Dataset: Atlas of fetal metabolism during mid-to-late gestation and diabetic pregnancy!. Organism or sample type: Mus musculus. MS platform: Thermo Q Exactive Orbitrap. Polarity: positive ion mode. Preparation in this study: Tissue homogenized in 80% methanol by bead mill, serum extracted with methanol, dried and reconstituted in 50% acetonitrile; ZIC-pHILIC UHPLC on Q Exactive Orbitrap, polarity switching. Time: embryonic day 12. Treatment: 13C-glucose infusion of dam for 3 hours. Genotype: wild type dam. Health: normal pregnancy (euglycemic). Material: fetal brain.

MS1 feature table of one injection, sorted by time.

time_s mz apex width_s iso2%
788 175.0566 8.7e4 20 -
788 255.0962 3.3e4 37 -
788 354.0339 1.2e4 135 -
788 186.9110 1.1e4 62 -
788 178.9853 1.0e4 155 -
788 158.9212 9.5e3 164 -
788 201.1586 8.4e3 135 -
788 202.1062 8.3e3 350 -
788 183.1372 7.8e3 104 -
788 232.1168 7.6e3 303 -
788 111.1167 7.4e3 20 -
788 130.0647 7.2e3 41 -
791 175.1442 1.8e5 34 -
791 370.2315 8.8e3 296 -
791 147.1678 7.6e3 343 -
791 200.2002 7.0e3 329 -
794 137.0704 1.6e5 31 -
794 203.0057 3.7e4 247 -
794 201.9719 2.1e4 181 -
794 212.1106 1.7e4 111 -
794 291.0670 1.7e4 285 -
794 336.9132 1.1e4 17 -
794 229.1983 8.4e3 278 -
794 176.9608 7.8e3 51 -
794 322.9083 7.8e3 69 -
794 396.9134 7.4e3 55 -
794 330.2004 7.1e3 132 -
794 354.2828 6.1e3 69 -
794 154.0856 5.9e3 87 -
794 236.1113 5.9e3 168 -
798 391.9584 8.2e3 51 -
798 136.0751 7.6e3 346 -
801 112.0755 6.1e3 299 -
805 142.9474 6.2e4 316 -
805 275.0895 2.8e4 285 -
805 189.1215 1.3e4 17 -
805 92.0707 6.3e3 143 -
805 186.1845 6.2e3 196 -
805 214.1790 5.7e3 24 -
808 189.1233 2.3e4 24 -
